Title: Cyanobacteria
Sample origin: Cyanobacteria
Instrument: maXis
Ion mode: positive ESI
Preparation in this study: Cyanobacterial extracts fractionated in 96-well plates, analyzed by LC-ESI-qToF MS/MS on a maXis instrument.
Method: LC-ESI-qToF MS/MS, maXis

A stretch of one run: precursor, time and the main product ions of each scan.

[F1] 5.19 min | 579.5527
[226.9487, 14.6%];[230.9879, 22.9%];[246.9696, 17.6%];[288.9238, 17.0%];[305.9218, 17.3%];[353.2635, 100.0%];[354.2686, 36.2%];[355.2669, 22.0%];[479.6931, 17.6%];[486.8053, 14.6%];[502.1047, 13.9%];[502.5596, 13.9%];[503.8629, 15.5%];[513.2986, 25.7%]

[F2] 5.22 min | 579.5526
[224.1519, 10.4%];[226.9476, 12.0%];[342.0596, 10.4%];[345.1689, 10.1%];[351.1873, 10.4%];[353.2629, 100.0%];[354.2648, 36.7%];[381.9193, 9.3%];[414.1710, 9.3%];[500.1852, 10.6%];[533.1291, 9.9%];[551.2206, 10.1%];[561.2764, 22.6%];[577.3535, 11.8%]

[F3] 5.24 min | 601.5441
[122.0961, 32.8%];[137.0567, 25.9%];[247.0103, 24.7%];[270.9860, 100.0%];[273.9903, 27.6%];[296.9882, 34.5%];[307.1830, 25.3%];[345.0134, 32.2%];[434.1136, 28.7%];[481.5034, 24.7%];[546.2516, 27.0%];[567.1869, 35.6%];[582.4164, 25.3%];[599.2254, 26.4%]

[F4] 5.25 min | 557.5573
[110.1047, 7.2%];[191.0006, 11.0%];[239.2334, 63.7%];[257.2455, 13.9%];[313.2733, 100.0%];[314.2760, 35.5%];[331.2817, 53.3%];[332.2850, 10.4%];[337.0035, 7.5%];[403.4974, 7.7%];[425.8904, 7.2%];[498.2466, 7.5%];[527.6345, 7.2%];[550.9307, 7.5%]

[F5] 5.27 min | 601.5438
[168.9572, 66.7%];[198.9693, 65.4%];[270.9827, 78.2%];[271.1287, 87.2%];[423.3641, 65.4%];[425.2453, 59.0%];[432.5306, 83.3%];[437.1570, 59.0%];[447.0471, 64.1%];[447.3711, 71.8%];[518.8041, 65.4%];[523.2232, 100.0%];[573.6373, 61.6%];[599.2295, 76.9%]

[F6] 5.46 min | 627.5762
[424.8961, 50.0%];[465.2210, 38.3%];[466.2261, 42.0%];[492.2412, 42.6%];[524.2396, 36.4%];[533.2606, 48.2%];[534.2676, 50.0%];[536.2399, 64.8%];[538.2544, 72.8%];[539.2683, 59.9%];[540.2638, 100.0%];[565.2877, 38.9%];[591.2561, 42.0%];[609.2733, 49.4%]

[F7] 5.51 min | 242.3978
[127.1474, 23.6%];[129.0782, 19.0%];[133.0623, 21.5%];[140.1430, 48.2%];[162.9706, 100.0%];[163.9811, 19.5%];[180.9802, 47.7%];[203.1352, 18.5%];[213.0397, 25.1%];[221.0774, 34.9%]

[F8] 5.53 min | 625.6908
[216.1086, 100.0%];[346.8350, 68.7%];[347.0277, 73.4%];[362.9195, 84.4%];[389.7128, 70.3%];[424.8919, 78.1%];[460.1083, 75.0%];[481.7614, 87.5%];[507.1333, 76.6%];[507.8730, 75.0%];[531.1368, 71.8%];[549.3998, 78.1%];[583.2473, 81.3%];[596.9938, 82.8%]

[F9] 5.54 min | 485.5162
[155.0117, 6.6%];[156.0158, 6.9%];[313.2325, 6.3%];[313.2723, 100.0%];[314.2759, 37.4%];[325.9592, 7.9%];[355.0015, 6.3%];[393.2363, 9.7%];[425.2793, 7.0%];[437.1858, 6.3%];[438.6946, 6.5%];[448.2607, 7.0%];[449.2656, 11.4%];[467.2731, 6.9%]

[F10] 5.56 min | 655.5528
[240.1210, 28.3%];[465.2361, 28.3%];[509.2122, 41.7%];[510.2254, 40.1%];[523.1936, 33.8%];[524.1958, 29.5%];[525.2064, 38.2%];[525.2411, 44.9%];[539.2311, 68.5%];[551.2259, 39.3%];[553.2084, 53.9%];[554.2153, 49.6%];[568.2300, 100.0%];[653.2421, 35.8%]

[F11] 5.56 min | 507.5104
[120.0024, 49.4%];[120.9721, 48.3%];[176.9869, 47.2%];[195.0015, 100.0%];[251.0306, 49.4%];[276.9307, 47.2%];[300.8907, 65.1%];[313.2715, 77.5%];[357.2021, 51.7%];[384.1632, 43.8%];[385.1505, 66.3%];[433.2374, 58.4%];[455.1881, 46.1%];[461.8945, 44.9%]

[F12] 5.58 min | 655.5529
[505.2237, 15.4%];[506.2287, 13.9%];[519.2040, 13.7%];[523.1966, 43.1%];[524.2360, 30.2%];[533.2160, 14.1%];[539.2251, 36.1%];[540.2339, 32.3%];[551.2276, 24.2%];[553.2075, 45.9%];[568.2300, 100.0%];[569.2336, 46.7%];[570.2291, 14.0%];[595.2146, 21.3%]

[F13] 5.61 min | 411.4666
[135.1152, 27.6%];[156.0365, 31.9%];[211.0995, 29.2%];[240.1317, 100.0%];[243.1398, 30.3%];[244.0186, 27.6%];[269.1397, 36.7%];[281.1363, 78.9%];[323.1171, 28.1%];[335.8733, 28.6%];[339.6801, 34.6%];[353.0850, 28.1%];[381.4421, 30.3%];[393.2628, 34.6%]

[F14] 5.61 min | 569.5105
[154.9442, 51.1%];[221.9303, 54.4%];[244.1284, 55.6%];[362.9184, 55.6%];[433.1409, 57.8%];[449.1885, 52.2%];[469.7189, 56.7%];[510.2201, 80.0%];[511.2332, 62.2%];[525.2151, 100.0%];[526.2204, 83.3%];[551.2364, 57.8%];[552.2258, 54.4%];[554.2095, 86.7%]

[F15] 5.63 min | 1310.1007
[353.2762, 3.5%];[415.2706, 2.8%];[568.2346, 3.3%];[572.2776, 3.0%];[632.5774, 2.6%];[655.2410, 100.0%];[656.2434, 45.0%];[656.3372, 2.7%];[657.2473, 16.3%];[658.2473, 5.0%];[659.2535, 2.8%];[678.1339, 3.0%];[1025.0442, 3.0%];[1169.3376, 3.6%]

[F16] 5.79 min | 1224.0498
[198.1084, 6.7%];[569.0850, 5.9%];[569.2374, 100.0%];[570.2418, 58.6%];[571.2534, 7.0%];[599.2656, 7.1%];[655.2386, 18.5%];[656.2365, 14.4%];[657.2487, 6.5%];[884.8572, 9.1%];[889.6995, 6.1%];[898.0160, 6.8%];[931.5108, 6.1%];[1101.8541, 7.0%]

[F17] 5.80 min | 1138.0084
[568.2381, 3.9%];[569.2382, 100.0%];[570.2404, 42.6%];[571.2461, 10.8%];[572.2455, 3.7%]

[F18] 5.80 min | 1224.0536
[301.1404, 4.5%];[507.2345, 4.6%];[523.2769, 5.1%];[569.2386, 100.0%];[570.1484, 6.8%];[570.2405, 71.8%];[653.2518, 7.3%];[655.2405, 42.4%];[656.2463, 33.0%];[657.2509, 11.4%];[873.8644, 4.7%];[1005.9549, 5.0%];[1016.4772, 5.7%];[1118.7535, 5.4%]

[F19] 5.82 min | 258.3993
[135.0534, 83.3%];[143.9975, 71.7%];[164.1501, 80.0%];[179.9702, 100.0%];[182.0637, 81.7%];[186.1267, 75.0%];[189.1630, 78.3%];[196.9534, 90.0%];[197.9722, 96.7%];[216.9941, 98.3%];[219.1037, 75.0%];[221.1140, 75.0%];[240.2632, 88.4%];[254.9565, 78.3%]

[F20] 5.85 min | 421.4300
[105.0709, 63.6%];[156.0986, 64.9%];[157.1245, 67.6%];[235.0919, 93.3%];[266.0866, 81.1%];[288.9160, 100.0%];[308.8370, 69.0%];[325.0956, 66.2%];[372.0970, 64.9%];[373.1686, 62.2%];[378.0390, 71.6%];[385.0972, 70.3%];[405.2084, 77.1%];[419.2545, 67.6%]

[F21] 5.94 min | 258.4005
[119.0849, 57.0%];[137.0959, 69.6%];[152.9674, 63.3%];[170.0166, 58.2%];[178.9467, 89.9%];[179.9630, 67.1%];[201.8903, 59.5%];[207.0431, 68.4%];[208.1063, 69.6%];[222.0855, 68.4%];[230.2332, 57.0%];[237.1162, 58.2%];[256.2663, 70.9%];[256.2977, 100.0%]

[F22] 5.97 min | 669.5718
[519.2056, 15.1%];[523.2001, 40.3%];[524.2385, 16.6%];[533.2202, 14.6%];[534.2227, 14.7%];[539.2260, 28.7%];[540.2340, 28.3%];[551.2275, 42.5%];[553.2068, 55.2%];[554.2124, 21.5%];[568.2303, 100.0%];[569.2338, 41.1%];[570.2437, 17.4%];[595.2134, 19.2%]

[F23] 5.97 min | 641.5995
[451.2110, 22.6%];[466.2341, 16.6%];[510.2185, 17.1%];[532.2504, 16.2%];[533.2544, 51.5%];[534.2594, 29.4%];[536.2406, 48.8%];[538.2549, 66.0%];[539.2629, 100.0%];[540.2661, 43.3%];[541.2726, 19.6%];[579.2883, 25.0%];[605.2801, 31.9%];[623.2861, 20.3%]

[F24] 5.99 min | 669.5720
[523.1989, 42.8%];[524.2003, 18.7%];[524.2352, 13.0%];[525.2126, 13.2%];[533.2148, 18.2%];[539.2273, 44.9%];[540.2344, 20.4%];[551.2290, 29.3%];[552.2310, 12.7%];[553.2077, 45.1%];[554.2070, 22.9%];[568.2304, 100.0%];[569.2354, 37.9%];[595.2195, 14.1%]

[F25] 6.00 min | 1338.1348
[208.2644, 3.1%];[551.2270, 4.0%];[651.2420, 3.2%];[652.6798, 2.3%];[668.2401, 2.9%];[669.2545, 100.0%];[670.1600, 2.7%];[670.2554, 37.1%];[670.3615, 2.8%];[670.9895, 2.5%];[671.2632, 11.1%];[672.2560, 3.1%];[691.2778, 2.4%];[699.3525, 2.4%]

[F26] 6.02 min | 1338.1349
[568.2271, 4.5%];[669.2553, 100.0%];[669.3911, 2.6%];[670.2574, 43.1%];[671.2603, 14.8%];[672.2628, 2.4%]

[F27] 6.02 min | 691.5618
[242.1867, 18.4%];[291.0175, 14.3%];[333.2296, 15.1%];[489.2210, 18.7%];[536.2056, 16.8%];[537.2173, 26.5%];[545.1785, 20.1%];[547.1985, 14.5%];[551.2280, 100.0%];[552.2281, 32.1%];[569.2424, 19.3%];[573.2068, 72.9%];[574.2081, 26.8%];[626.2109, 19.8%]

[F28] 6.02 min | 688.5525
[512.2313, 11.5%];[513.2059, 22.5%];[524.2437, 12.1%];[529.2144, 18.4%];[530.2274, 13.5%];[551.2238, 100.0%];[552.2273, 46.3%];[569.2397, 53.3%];[573.2104, 28.5%];[618.2139, 30.1%];[626.6193, 15.3%];[629.7241, 14.8%];[652.2488, 13.5%];[685.2858, 12.6%]

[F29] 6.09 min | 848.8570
[158.9590, 55.5%];[169.1313, 58.0%];[226.9494, 53.1%];[242.9530, 53.1%];[412.1538, 60.5%];[578.8222, 54.3%];[593.2648, 76.5%];[629.8134, 72.8%];[708.3376, 100.0%];[758.9612, 69.1%];[759.5807, 82.7%];[781.7469, 66.7%];[809.0013, 69.1%];[835.9575, 55.5%]

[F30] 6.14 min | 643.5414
[133.0839, 25.6%];[182.9888, 22.6%];[273.1772, 22.2%];[519.2216, 23.9%];[533.2479, 28.3%];[540.2336, 53.0%];[556.2250, 100.0%];[556.2814, 25.2%];[557.2273, 25.6%];[567.2839, 22.2%];[578.3080, 22.6%];[640.2742, 33.9%];[641.2626, 66.5%];[641.3410, 33.0%]

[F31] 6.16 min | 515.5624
[125.0976, 82.4%];[187.0510, 69.2%];[188.9170, 67.7%];[242.1730, 80.9%];[308.6804, 80.9%];[314.1121, 72.1%];[357.8475, 70.6%];[379.8681, 82.4%];[418.8725, 100.0%];[466.0331, 88.3%];[474.5811, 73.6%];[512.3140, 76.5%];[512.6993, 75.0%];[512.8254, 88.3%]

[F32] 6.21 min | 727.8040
[142.0816, 69.1%];[185.0827, 86.8%];[203.1755, 72.1%];[210.1518, 77.9%];[226.9490, 100.0%];[231.0668, 73.5%];[317.1513, 67.6%];[318.8580, 79.4%];[336.1077, 79.4%];[417.1221, 72.1%];[531.2215, 76.5%];[641.9307, 64.7%];[649.0840, 69.1%];[652.9576, 70.6%]

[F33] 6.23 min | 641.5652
[175.1284, 18.1%];[369.9229, 17.8%];[425.2021, 17.8%];[492.2522, 17.8%];[503.1943, 23.7%];[505.2097, 23.3%];[549.2083, 43.9%];[551.2073, 18.1%];[557.2311, 18.5%];[578.9556, 18.1%];[623.2422, 24.7%];[623.7401, 20.2%];[639.2365, 18.5%];[639.4076, 100.0%]

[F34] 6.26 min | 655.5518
[509.2162, 21.3%];[510.2243, 10.9%];[519.2087, 15.0%];[520.2065, 10.0%];[541.1402, 8.9%];[552.2450, 12.8%];[553.2056, 15.5%];[568.2336, 100.0%];[569.2380, 66.4%];[581.2019, 16.6%];[584.2500, 10.6%];[595.2123, 9.5%];[596.2162, 11.6%];[653.2552, 28.9%]

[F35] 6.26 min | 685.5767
[320.1877, 6.1%];[516.1757, 6.1%];[524.2135, 6.2%];[549.2143, 8.2%];[565.2095, 19.5%];[566.2060, 8.3%];[584.2218, 9.3%];[586.5113, 6.9%];[598.2413, 61.8%];[599.2413, 24.0%];[658.9240, 6.9%];[661.6798, 6.9%];[683.2294, 9.6%];[683.4351, 100.0%]

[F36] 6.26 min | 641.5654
[470.3838, 15.8%];[492.2083, 17.7%];[494.1952, 14.7%];[523.2288, 19.3%];[524.2475, 14.4%];[539.2274, 24.9%];[549.2162, 55.6%];[550.2135, 25.4%];[551.2075, 18.5%];[552.2592, 15.0%];[568.2263, 20.1%];[569.2420, 25.1%];[623.2477, 32.1%];[639.4026, 100.0%]

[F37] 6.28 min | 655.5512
[509.2169, 27.7%];[510.2177, 10.7%];[511.2163, 7.1%];[519.2032, 14.6%];[520.2094, 11.1%];[539.2366, 7.7%];[551.2310, 8.5%];[552.2330, 12.7%];[553.2085, 9.9%];[568.2297, 100.0%];[569.2324, 33.9%];[570.2422, 10.7%];[583.2604, 7.4%];[596.2288, 7.2%]

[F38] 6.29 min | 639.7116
[203.0961, 48.9%];[206.1958, 50.0%];[240.0971, 48.9%];[274.1453, 47.7%];[366.3084, 61.4%];[371.1608, 61.4%];[479.1856, 51.2%];[494.2772, 50.0%];[503.2151, 100.0%];[504.1979, 56.8%];[551.2271, 71.6%];[553.2934, 56.8%];[561.2838, 75.0%];[567.2154, 58.0%]

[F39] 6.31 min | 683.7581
[109.0628, 59.1%];[133.9893, 49.5%];[158.9579, 53.8%];[187.1023, 57.0%];[258.9042, 51.6%];[468.0358, 54.8%];[524.2392, 52.7%];[583.2163, 100.0%];[597.3292, 89.3%];[598.2400, 66.7%];[611.2079, 66.7%];[636.1265, 53.8%];[666.1878, 51.6%];[680.4993, 50.5%]

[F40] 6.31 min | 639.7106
[229.1051, 91.4%];[374.2071, 87.9%];[412.1994, 87.9%];[439.1315, 87.9%];[445.1591, 100.0%];[501.2426, 91.4%];[503.4546, 87.9%];[524.2510, 81.0%];[530.2224, 89.6%];[539.2498, 87.9%];[581.7324, 98.3%];[607.7596, 82.7%];[610.2639, 93.1%];[638.1656, 81.0%]

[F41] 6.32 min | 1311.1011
[390.1860, 7.8%];[568.2253, 8.3%];[568.5908, 7.4%];[653.2186, 11.9%];[655.2427, 100.0%];[655.3167, 11.4%];[656.2424, 68.3%];[657.2475, 20.4%];[685.2836, 7.2%];[711.2828, 8.3%];[743.6852, 10.6%];[745.3030, 7.4%];[1048.9196, 7.4%];[1170.5647, 7.2%]

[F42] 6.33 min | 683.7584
[177.1172, 85.0%];[292.0562, 74.0%];[397.6696, 67.1%];[499.1866, 67.1%];[549.2131, 100.0%];[565.2338, 65.8%];[568.2065, 65.8%];[573.8265, 67.1%];[583.2335, 71.3%];[588.9678, 65.8%];[651.7178, 69.9%];[662.0139, 79.5%];[674.9315, 82.2%];[680.4930, 69.9%]

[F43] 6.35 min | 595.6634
[173.1569, 48.4%];[266.0865, 51.6%];[296.2022, 49.5%];[317.1655, 55.8%];[319.2263, 74.7%];[331.1722, 54.7%];[418.1998, 63.2%];[509.2650, 100.0%];[518.9205, 50.5%];[523.2992, 53.7%];[549.2529, 47.4%];[576.4079, 80.0%];[577.7558, 52.6%];[593.2904, 48.4%]

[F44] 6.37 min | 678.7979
[114.0750, 74.1%];[177.1145, 87.1%];[226.9538, 79.7%];[230.1091, 88.9%];[245.1832, 81.5%];[247.2094, 74.1%];[350.7606, 100.0%];[495.2687, 87.1%];[531.1895, 94.4%];[592.0622, 79.7%];[611.3455, 79.7%];[614.2171, 83.4%];[670.5910, 83.4%];[673.7791, 94.4%]

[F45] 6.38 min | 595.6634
[143.0818, 50.4%];[186.9198, 51.3%];[199.1427, 53.2%];[226.9446, 50.4%];[315.7177, 55.0%];[317.1100, 66.0%];[319.2225, 70.6%];[320.2313, 80.7%];[346.8696, 55.0%];[394.8768, 52.3%];[422.0781, 60.5%];[509.2728, 94.5%];[510.2764, 54.1%];[593.3698, 100.0%]

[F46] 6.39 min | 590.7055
[136.9722, 55.1%];[155.0660, 45.9%];[200.1042, 51.0%];[247.1988, 100.0%];[251.2110, 54.1%];[287.1732, 44.9%];[318.8792, 45.9%];[322.1993, 45.9%];[467.2264, 47.9%];[470.1341, 51.0%];[497.5027, 45.9%];[509.2711, 56.1%];[529.2053, 49.0%];[573.3947, 75.5%]

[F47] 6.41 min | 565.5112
[291.1895, 30.4%];[301.1396, 29.2%];[346.0469, 31.6%];[417.1580, 36.8%];[475.2641, 29.8%];[478.2373, 32.2%];[521.2120, 94.1%];[522.2265, 61.4%];[536.2501, 50.9%];[540.2333, 32.7%];[549.2484, 39.2%];[550.2149, 100.0%];[551.2260, 54.4%];[552.2343, 39.8%]

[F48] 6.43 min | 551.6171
[105.0686, 67.1%];[156.0757, 80.2%];[171.0612, 89.0%];[199.0958, 100.0%];[200.9519, 64.8%];[202.0817, 57.2%];[226.9562, 60.5%];[269.0639, 59.4%];[277.1760, 65.9%];[425.2169, 68.2%];[426.2120, 79.1%];[465.2458, 85.7%];[479.2848, 69.3%];[525.2479, 63.7%]

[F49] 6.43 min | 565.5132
[362.9238, 17.5%];[477.2311, 24.0%];[493.2273, 23.0%];[493.2443, 21.3%];[508.2111, 17.5%];[521.2148, 47.0%];[522.2204, 36.7%];[536.2404, 34.5%];[536.3091, 16.5%];[537.2623, 18.0%];[547.2295, 31.5%];[548.2280, 17.5%];[550.2197, 100.0%];[551.2220, 33.5%]

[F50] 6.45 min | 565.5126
[392.2155, 20.3%];[447.2213, 16.3%];[489.2193, 20.3%];[520.2388, 16.6%];[521.2151, 46.3%];[522.2261, 52.3%];[525.2054, 22.3%];[536.2368, 43.5%];[537.2474, 16.3%];[547.2327, 25.7%];[548.2357, 18.3%];[550.2211, 100.0%];[551.2272, 26.3%];[552.2241, 15.7%]

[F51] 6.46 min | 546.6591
[133.0807, 42.2%];[141.0537, 44.1%];[164.1111, 43.1%];[185.0741, 41.2%];[215.0892, 56.9%];[221.1337, 41.2%];[265.1906, 49.0%];[309.1332, 55.9%];[359.2056, 44.1%];[381.1079, 47.1%];[425.2149, 41.2%];[465.2473, 60.8%];[490.6992, 54.9%];[529.3631, 100.0%]

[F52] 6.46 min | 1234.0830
[158.9624, 4.6%];[226.9471, 6.2%];[260.0958, 4.9%];[289.9406, 4.7%];[565.2499, 11.9%];[566.2380, 7.9%];[582.2421, 16.0%];[583.2625, 4.6%];[669.2562, 100.0%];[670.2590, 37.9%];[671.2582, 13.4%];[748.6451, 5.2%];[927.0122, 5.2%];[1186.7985, 4.8%]

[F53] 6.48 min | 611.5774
[136.9206, 42.3%];[326.8834, 49.2%];[335.2098, 44.8%];[451.2467, 55.2%];[490.4962, 43.1%];[495.2380, 100.0%];[506.2405, 44.0%];[509.2135, 56.9%];[509.2482, 44.8%];[521.7010, 44.0%];[567.2575, 78.5%];[583.2766, 44.8%];[596.2552, 76.8%];[597.2558, 77.6%]

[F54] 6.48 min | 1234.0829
[552.8195, 3.6%];[565.2422, 7.1%];[582.2452, 9.0%];[631.1707, 4.1%];[660.2822, 3.3%];[668.2328, 3.5%];[669.2535, 100.0%];[670.2594, 39.7%];[671.2610, 11.5%];[709.9277, 3.8%];[872.1029, 3.5%];[936.6572, 3.4%];[1027.6685, 3.3%];[1058.0735, 3.4%]

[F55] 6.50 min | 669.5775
[511.2338, 8.4%];[533.2175, 8.2%];[537.2479, 5.2%];[539.2292, 13.2%];[540.2314, 5.4%];[553.2444, 46.6%];[554.2508, 35.2%];[555.2517, 9.4%];[565.2438, 11.0%];[567.2239, 53.7%];[568.2263, 22.0%];[582.2474, 100.0%];[583.2513, 39.0%];[584.2536, 9.0%]

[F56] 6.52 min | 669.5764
[511.2339, 7.5%];[533.2176, 10.1%];[534.2205, 6.1%];[539.2283, 15.6%];[540.2292, 6.6%];[553.2446, 53.4%];[554.2502, 33.6%];[555.2535, 11.3%];[565.2442, 12.9%];[567.2236, 55.0%];[568.2269, 16.4%];[582.2474, 100.0%];[583.2512, 34.0%];[584.2535, 9.4%]

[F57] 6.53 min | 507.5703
[155.0657, 43.7%];[171.0612, 100.0%];[196.9611, 49.1%];[229.1227, 42.8%];[259.1278, 55.4%];[277.1860, 44.6%];[290.1069, 47.3%];[320.1235, 51.8%];[323.1066, 41.9%];[381.1891, 88.4%];[412.6672, 41.9%];[421.2224, 59.8%];[505.2139, 50.9%];[505.3034, 42.8%]

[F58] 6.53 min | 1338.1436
[582.2479, 10.7%];[583.2383, 3.5%];[584.2579, 4.1%];[610.2132, 3.4%];[641.2639, 3.4%];[647.9933, 3.4%];[661.3726, 3.7%];[669.2549, 100.0%];[669.3469, 4.1%];[670.2582, 42.6%];[671.2534, 14.2%];[672.2576, 9.1%];[995.6349, 6.7%];[1282.9153, 4.0%]

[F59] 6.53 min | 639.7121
[228.1389, 17.3%];[287.1592, 13.1%];[301.1619, 12.2%];[341.1966, 15.1%];[353.2287, 13.1%];[354.1966, 14.5%];[415.7448, 14.5%];[488.2608, 12.8%];[496.2468, 13.9%];[530.2532, 12.2%];[547.2772, 20.4%];[611.2409, 12.2%];[622.2205, 13.6%];[637.3027, 100.0%]

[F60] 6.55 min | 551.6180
[141.0799, 61.9%];[142.0624, 59.2%];[215.0895, 52.7%];[417.0793, 68.4%];[425.2133, 68.4%];[426.1548, 57.9%];[428.2070, 68.4%];[458.8171, 56.6%];[484.8946, 57.9%];[520.2133, 55.3%];[521.2172, 100.0%];[536.9733, 64.5%];[548.8464, 69.7%];[549.2449, 68.4%]

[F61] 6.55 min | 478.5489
[263.1245, 32.2%];[307.1566, 29.5%];[308.1618, 34.3%];[329.1960, 31.5%];[330.2055, 34.3%];[371.6664, 32.2%];[379.8238, 32.2%];[380.2117, 30.1%];[399.1264, 32.9%];[407.2448, 32.2%];[420.2646, 29.5%];[434.2588, 100.0%];[449.2565, 29.5%];[458.7958, 33.6%]

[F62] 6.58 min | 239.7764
[129.0556, 40.0%];[135.0504, 35.5%];[150.1399, 31.0%];[151.0982, 45.8%];[157.0864, 36.1%];[162.9720, 94.8%];[165.1047, 36.8%];[179.1055, 31.6%];[180.9798, 30.3%];[197.9730, 34.2%];[204.1204, 71.0%];[207.1104, 34.8%];[218.1341, 96.2%];[225.1463, 100.0%]

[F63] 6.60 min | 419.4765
[111.0413, 68.9%];[140.1478, 64.9%];[157.0118, 63.5%];[178.1164, 74.3%];[286.1181, 73.0%];[305.6761, 100.0%];[308.2000, 70.2%];[350.8912, 83.8%];[357.2437, 81.1%];[371.1982, 75.7%];[382.7685, 82.4%];[394.9313, 64.9%];[400.7216, 73.0%];[417.0073, 63.5%]

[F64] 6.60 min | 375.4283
[136.9253, 85.5%];[139.1203, 66.1%];[232.1048, 87.1%];[249.0799, 69.3%];[252.1922, 69.3%];[257.0977, 70.9%];[277.9350, 61.3%];[331.0771, 66.1%];[341.1964, 100.0%];[344.2317, 62.9%];[348.1782, 62.9%];[349.0884, 64.5%];[373.3188, 66.1%];[373.7250, 72.6%]

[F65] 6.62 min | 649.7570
[135.0529, 75.0%];[288.9152, 68.3%];[301.1844, 80.0%];[363.1547, 100.0%];[367.2566, 71.6%];[436.2151, 73.3%];[539.0289, 78.4%];[550.2781, 86.7%];[552.2449, 93.3%];[554.2459, 76.7%];[588.6912, 70.0%];[591.2672, 71.6%];[594.2464, 71.6%];[638.0284, 70.0%]

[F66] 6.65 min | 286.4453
[144.1016, 49.0%];[156.0356, 49.0%];[160.0452, 62.8%];[167.0655, 57.4%];[188.1342, 54.3%];[191.0988, 57.4%];[225.1099, 50.0%];[231.2079, 54.3%];[242.1382, 52.1%];[251.1121, 58.5%];[267.2451, 56.4%];[271.2315, 52.1%];[284.3008, 100.0%];[284.3273, 88.3%]

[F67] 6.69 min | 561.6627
[133.9819, 46.7%];[226.9649, 41.1%];[263.1292, 43.9%];[271.9072, 47.7%];[288.9169, 100.0%];[362.9370, 45.8%];[424.9029, 78.5%];[435.6951, 47.7%];[488.6909, 44.9%];[491.9425, 46.7%];[528.4989, 56.1%];[539.7190, 42.0%];[555.3250, 40.2%];[559.3728, 43.0%]

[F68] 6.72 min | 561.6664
[103.0408, 35.6%];[133.1012, 46.6%];[152.1481, 39.8%];[263.1270, 43.2%];[270.8484, 38.1%];[288.9200, 100.0%];[309.0804, 37.3%];[356.9122, 40.7%];[380.2146, 37.3%];[424.8948, 39.8%];[425.2547, 36.4%];[517.2603, 37.3%];[523.4153, 39.0%];[533.1564, 42.4%]

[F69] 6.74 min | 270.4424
[93.0800, 75.0%];[99.0409, 78.1%];[125.0946, 62.5%];[146.1031, 71.9%];[152.0108, 68.7%];[155.0258, 87.5%];[155.1051, 65.6%];[163.9734, 65.6%];[183.0736, 100.0%];[220.1139, 87.5%];[253.2093, 64.1%];[253.8599, 71.9%];[254.2532, 62.5%];[265.1418, 89.0%]

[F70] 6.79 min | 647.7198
[319.9235, 79.7%];[357.1491, 71.2%];[370.0715, 72.9%];[421.2676, 71.2%];[467.3452, 71.2%];[542.4774, 76.3%];[563.2206, 81.3%];[573.0902, 79.7%];[575.2430, 72.9%];[600.3481, 76.3%];[634.5088, 71.2%];[636.2542, 100.0%];[636.7411, 79.7%];[637.7959, 88.1%]

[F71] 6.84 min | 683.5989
[505.2159, 7.7%];[533.2241, 7.9%];[536.2054, 7.8%];[537.2413, 9.0%];[539.2275, 11.8%];[553.2434, 59.5%];[554.2477, 23.0%];[565.2422, 9.9%];[567.2214, 50.5%];[568.2246, 12.8%];[569.2276, 8.5%];[582.2458, 100.0%];[583.2492, 46.6%];[595.2202, 9.1%]

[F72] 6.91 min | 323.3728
[96.0147, 9.4%];[121.0601, 25.6%];[208.1425, 32.9%];[209.1436, 7.9%];[221.1123, 10.2%];[223.1252, 21.4%];[223.9141, 8.5%];[231.1350, 8.0%];[249.1448, 100.0%];[278.2426, 8.8%];[288.0928, 8.3%];[305.2077, 15.5%];[320.2646, 7.9%];[321.2370, 12.1%]

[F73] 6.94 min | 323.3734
[121.0608, 10.6%];[151.0705, 2.7%];[165.0894, 4.6%];[179.0999, 4.2%];[208.1417, 18.4%];[209.1468, 2.5%];[223.1273, 2.4%];[237.1467, 7.9%];[249.1441, 100.0%];[250.1475, 18.6%];[251.1529, 2.5%];[282.2384, 3.1%];[305.2078, 8.9%];[306.2172, 2.8%]

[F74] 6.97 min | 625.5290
[158.9619, 10.5%];[249.1433, 22.7%];[250.1487, 13.4%];[305.2126, 12.6%];[323.2186, 100.0%];[324.2238, 36.2%];[479.2129, 13.8%];[493.1765, 17.6%];[494.1809, 12.6%];[494.2444, 10.9%];[521.2180, 17.8%];[538.2267, 26.4%];[539.2230, 11.8%];[553.2297, 10.1%]

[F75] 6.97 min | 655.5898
[158.9670, 14.7%];[305.2034, 16.6%];[465.2861, 14.7%];[479.2409, 67.0%];[480.2437, 13.9%];[507.2291, 15.8%];[519.2550, 18.5%];[545.2241, 16.6%];[563.2303, 20.9%];[581.2415, 100.0%];[582.2443, 34.6%];[653.2429, 22.8%];[653.4119, 40.2%];[653.8591, 13.9%]

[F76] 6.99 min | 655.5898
[357.1604, 25.6%];[479.2456, 43.0%];[492.2557, 24.4%];[501.2291, 26.4%];[537.2602, 26.9%];[538.2474, 26.9%];[563.2330, 24.4%];[568.2313, 52.1%];[581.2408, 100.0%];[582.2397, 43.4%];[583.2417, 33.5%];[596.2745, 26.4%];[613.3049, 28.9%];[653.4299, 43.4%]

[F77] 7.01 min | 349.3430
[122.0732, 48.7%];[260.1117, 49.6%];[260.9402, 38.2%];[261.1042, 37.4%];[263.1272, 44.3%];[271.1598, 45.2%];[271.3269, 39.1%];[287.7694, 43.5%];[316.2084, 46.9%];[320.1516, 48.7%];[332.2038, 39.1%];[347.1465, 40.0%];[347.1834, 100.0%];[347.2133, 45.2%]

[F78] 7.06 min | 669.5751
[158.9610, 41.1%];[178.0475, 36.0%];[226.9486, 44.6%];[523.1951, 45.1%];[524.2377, 38.3%];[525.2170, 37.7%];[539.2311, 54.8%];[553.2429, 42.9%];[565.2416, 35.4%];[567.2406, 40.0%];[568.2294, 100.0%];[569.2239, 38.9%];[582.2465, 60.0%];[667.6300, 40.0%]

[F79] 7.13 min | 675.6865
[158.9625, 9.3%];[321.2144, 10.3%];[349.1771, 100.0%];[350.1801, 14.0%];[352.1854, 8.7%];[394.8651, 10.5%];[405.9373, 8.7%];[409.1749, 10.3%];[536.2457, 10.1%];[592.0910, 8.9%];[597.8130, 9.1%];[610.8141, 8.5%];[629.3992, 11.4%];[673.3010, 9.5%]

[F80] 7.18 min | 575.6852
[135.0529, 67.2%];[154.9468, 75.0%];[228.0968, 73.5%];[239.0618, 70.3%];[308.2141, 68.8%];[416.1912, 59.4%];[423.3579, 70.3%];[455.8298, 59.4%];[483.0952, 64.1%];[485.8105, 100.0%];[542.2328, 59.4%];[553.2881, 70.3%];[569.2010, 62.5%];[572.3342, 62.5%]

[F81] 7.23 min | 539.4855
[190.0940, 72.6%];[269.2665, 67.1%];[393.2096, 76.7%];[449.2186, 67.1%];[467.2452, 100.0%];[468.9134, 75.3%];[498.4924, 97.2%];[505.3573, 69.8%];[507.5027, 68.5%];[511.2299, 78.1%];[512.2394, 68.5%];[521.2216, 75.3%];[527.6816, 75.3%];[527.7365, 73.9%]

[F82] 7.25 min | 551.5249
[206.0811, 71.4%];[226.9533, 100.0%];[235.0456, 70.1%];[394.2083, 67.5%];[431.2343, 58.4%];[460.6727, 62.3%];[462.2410, 61.0%];[470.9491, 62.3%];[510.1994, 64.9%];[522.2278, 61.0%];[523.2795, 67.5%];[533.2602, 84.4%];[548.3406, 80.5%];[549.2284, 61.0%]

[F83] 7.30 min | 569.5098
[183.0442, 60.0%];[191.0662, 64.5%];[226.9472, 97.8%];[362.9227, 84.4%];[374.8914, 56.7%];[404.1064, 57.8%];[460.7579, 55.6%];[481.1814, 54.4%];[497.9855, 55.6%];[508.2056, 63.3%];[510.2260, 100.0%];[511.2267, 66.6%];[525.2452, 75.6%];[537.2203, 58.9%]

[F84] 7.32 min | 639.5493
[476.2231, 54.1%];[479.2012, 57.9%];[488.8281, 31.4%];[493.1881, 100.0%];[521.2147, 34.0%];[522.2270, 62.3%];[538.2225, 89.3%];[539.2217, 50.3%];[552.2271, 51.6%];[565.2125, 54.1%];[609.6038, 37.1%];[611.2430, 44.6%];[637.2243, 37.1%];[637.2680, 41.5%]

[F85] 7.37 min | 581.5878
[113.1330, 30.0%];[421.2379, 100.0%];[422.2394, 30.9%];[435.2466, 30.0%];[462.2581, 28.5%];[465.2336, 30.0%];[466.2393, 34.3%];[476.2574, 47.8%];[493.2647, 30.4%];[494.2664, 46.8%];[532.2064, 29.5%];[552.2772, 45.9%];[553.2808, 72.0%];[554.2803, 43.0%]

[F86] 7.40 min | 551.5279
[199.1254, 69.3%];[236.1357, 64.8%];[291.0530, 59.1%];[304.8590, 61.4%];[372.8637, 59.1%];[433.2402, 64.8%];[462.2366, 63.6%];[480.2115, 93.2%];[494.2641, 61.4%];[498.2518, 62.5%];[505.2671, 64.8%];[524.2233, 90.9%];[533.2515, 100.0%];[549.3571, 63.6%]

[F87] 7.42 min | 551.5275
[177.1089, 50.0%];[411.2780, 81.4%];[449.2227, 54.9%];[449.3450, 48.0%];[450.2337, 53.9%];[461.2417, 79.4%];[463.2064, 100.0%];[464.3144, 48.0%];[480.8632, 53.9%];[496.3134, 51.0%];[514.6090, 50.0%];[523.2700, 62.7%];[533.2497, 58.8%];[535.2455, 82.4%]

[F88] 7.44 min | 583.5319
[481.2247, 23.2%];[494.2241, 19.7%];[506.2321, 24.1%];[539.2252, 94.0%];[540.2391, 67.1%];[541.2256, 20.7%];[554.2587, 47.7%];[565.2498, 44.8%];[567.2516, 20.7%];[568.2302, 100.0%];[569.2335, 37.9%];[581.2365, 29.8%];[581.3117, 72.7%];[581.3615, 25.4%]

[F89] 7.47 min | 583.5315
[494.2800, 23.1%];[495.2376, 38.3%];[536.2051, 25.1%];[539.2259, 100.0%];[540.2321, 71.4%];[541.2369, 34.3%];[551.2115, 28.0%];[554.2494, 58.9%];[565.2428, 58.9%];[566.2361, 30.6%];[568.2311, 96.9%];[569.2351, 70.3%];[581.2404, 56.0%];[581.3079, 26.9%]

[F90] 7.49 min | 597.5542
[181.1918, 14.1%];[226.9465, 18.6%];[448.2622, 14.1%];[452.2013, 18.0%];[480.2586, 22.8%];[491.2174, 15.0%];[492.2005, 20.7%];[503.2406, 25.2%];[521.2520, 24.9%];[553.2792, 100.0%];[554.2837, 43.8%];[565.2457, 20.1%];[568.2344, 14.1%];[594.2590, 14.1%]

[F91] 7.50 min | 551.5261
[110.0478, 29.9%];[229.1441, 37.1%];[406.9922, 31.7%];[424.2556, 28.8%];[440.2228, 27.6%];[451.2486, 37.1%];[461.2330, 66.5%];[463.2117, 100.0%];[464.2111, 27.0%];[465.2114, 42.5%];[473.2454, 27.6%];[523.2715, 33.5%];[526.7912, 27.6%];[533.2576, 39.5%]
